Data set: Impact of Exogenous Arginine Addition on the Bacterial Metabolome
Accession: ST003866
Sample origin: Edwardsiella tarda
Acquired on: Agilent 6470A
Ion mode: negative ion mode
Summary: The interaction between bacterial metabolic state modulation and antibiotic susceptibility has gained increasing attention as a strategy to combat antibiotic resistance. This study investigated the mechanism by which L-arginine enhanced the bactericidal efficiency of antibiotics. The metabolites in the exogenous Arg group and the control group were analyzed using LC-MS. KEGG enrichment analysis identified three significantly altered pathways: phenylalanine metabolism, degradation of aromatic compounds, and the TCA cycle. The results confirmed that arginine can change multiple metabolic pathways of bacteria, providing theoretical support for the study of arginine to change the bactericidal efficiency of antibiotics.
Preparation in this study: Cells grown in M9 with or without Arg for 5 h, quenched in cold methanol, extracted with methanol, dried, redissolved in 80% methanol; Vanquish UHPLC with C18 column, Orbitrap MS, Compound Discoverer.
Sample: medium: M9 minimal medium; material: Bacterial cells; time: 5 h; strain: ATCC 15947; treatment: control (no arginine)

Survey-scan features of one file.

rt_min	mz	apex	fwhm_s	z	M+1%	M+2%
8.00	397.1379	3.5e6	8	1	21	-
8.00	385.1274	1.2e6	6	1	19	-
8.01	317.1400	6.6e6	6	1	15	4
8.01	478.2569	4.4e6	5	-	-	-
8.01	226.9653	1.3e6	107	-	-	-
8.01	331.1335	1.0e6	4	1	25	-
8.01	453.1148	8.4e5	5	-	-	-
8.02	411.2149	1.3e6	8	1	21	-
8.03	449.2306	1.3e6	11	1	24	-
8.04	410.2309	4.4e6	4	1	22	-
8.04	158.9774	2.1e6	135	-	-	-
8.04	129.9745	1.3e6	75	-	-	-
8.04	416.3377	8.0e5	4	-	-	-
8.06	549.3304	8.9e5	5	1	32	-
8.06	178.9621	8.2e5	96	-	-	-
8.07	565.2889	1.3e6	5	1	31	-
8.10	480.2724	8.7e5	5	-	-	-
8.10	265.1263	7.0e5	5	-	-	-
8.11	497.2515	5.7e6	6	1	28	7
8.11	605.2818	4.6e6	5	1	27	7
8.11	307.1580	2.2e6	5	1	16	-
8.11	365.1396	1.4e6	8	1	19	-
8.11	533.2632	8.9e5	6	1	33	-
8.12	469.1091	2.4e6	6	1	17	-
8.12	537.0970	1.4e6	6	1	21	-
8.12	673.2693	1.3e6	4	1	28	-
8.12	553.2844	1.3e6	4	1	27	-
8.12	504.2335	1.1e6	7	1	27	-
8.12	465.2615	1.0e6	7	-	-	-
8.12	450.2242	8.1e5	5	-	-	-
8.12	605.0845	7.5e5	6	-	-	-
8.13	401.1219	3.6e6	6	1	15	-
8.13	654.2871	1.0e6	5	1	34	-
8.13	323.1057	7.6e5	6	-	-	-
8.14	379.1884	2.9e6	7	1	18	-
8.14	539.2734	2.1e6	5	1	23	-
8.14	395.1047	9.1e5	6	-	-	-
8.15	477.2727	2.9e6	5	1	25	-
8.15	521.2988	1.3e6	4	1	24	-
8.15	481.2682	1.1e6	6	1	25	-
8.16	265.1651	3.2e6	7	-	-	-
8.18	529.1789	3.5e6	5	1	23	-
8.18	556.2887	2.6e6	5	1	30	-
8.18	597.1669	1.8e6	4	1	26	-
8.18	665.1543	9.2e5	4	-	-	-
8.19	518.2502	1.8e6	9	1	28	-
8.19	552.2926	1.4e6	5	-	-	-
8.19	415.1281	1.0e6	8	-	-	-
8.19	297.2432	6.9e5	4	-	-	-
8.20	185.0210	6.9e5	7	-	-	-
8.21	106.0613	4.3e6	2	-	-	-
8.21	464.2789	9.3e5	25	-	-	-
8.22	271.2272	2.1e6	4	1	15	-
8.22	454.2561	1.1e6	4	-	-	-
8.22	764.1854	1.1e6	4	-	-	-
8.22	840.4421	9.0e5	4	-	-	-
8.22	690.1793	7.6e5	3	-	-	-
8.23	551.3095	3.9e6	5	1	28	-
8.23	696.1962	2.4e6	4	1	26	-
8.23	448.2452	1.3e6	20	-	-	-
8.23	622.1912	1.3e6	4	-	-	-
8.23	550.1916	8.4e5	3	-	-	-
8.24	415.3173	3.8e6	4	1	22	-
8.24	482.2042	3.7e6	4	1	22	27
8.24	424.1753	3.3e6	5	-	-	-
8.24	554.2034	2.4e6	4	-	-	-
8.24	1007.4591	1.6e6	8	-	-	-
8.24	478.2571	1.5e6	8	-	-	-
8.24	578.1788	1.4e6	4	-	-	-
8.24	690.4011	1.2e6	4	-	-	-
8.24	123.0583	9.5e5	5	-	-	-
8.24	712.3852	7.1e5	3	-	-	-
8.24	939.4712	4.3e6	3	1	48	-
8.24	818.4590	2.6e6	8	1	49	-
8.24	269.2118	1.1e6	5	-	-	-
8.24	794.5686	1.1e6	3	-	-	-
8.24	649.2761	6.9e5	10	-	-	-
8.25	1296.7382	4.0e6	5	-	-	-
8.25	1318.7216	1.6e6	6	1	65	-
8.25	635.2594	8.5e5	5	-	-	-
8.25	106.0419	7.2e5	3	-	-	-
8.26	106.5627	9.6e5	6	-	-	-
8.26	106.3159	9.3e5	6	-	-	-
8.26	347.1705	7.4e5	3	-	-	-
8.27	134.8932	2.2e6	4	-	-	-
8.28	106.3145	2.9e6	5	-	-	-
8.28	1297.7422	2.8e6	5	1	39	-
8.28	489.2723	1.3e6	4	-	-	-
8.28	273.2068	9.4e5	4	-	-	-
8.28	209.1902	8.4e5	5	-	-	-
8.28	212.6263	8.3e5	4	-	-	-
8.28	426.8753	6.2e6	4	-	-	-
8.28	425.2832	6.2e6	5	-	-	-
8.28	421.6423	5.9e6	4	-	-	-
8.28	196.0369	3.2e6	5	-	-	-
8.28	522.1773	2.2e6	4	-	-	-
8.28	212.3751	1.9e6	4	-	-	-
8.28	140.0104	1.2e6	6	-	-	-
8.28	422.6371	1.1e6	5	-	-	-
8.28	224.8515	9.5e5	2	-	-	-
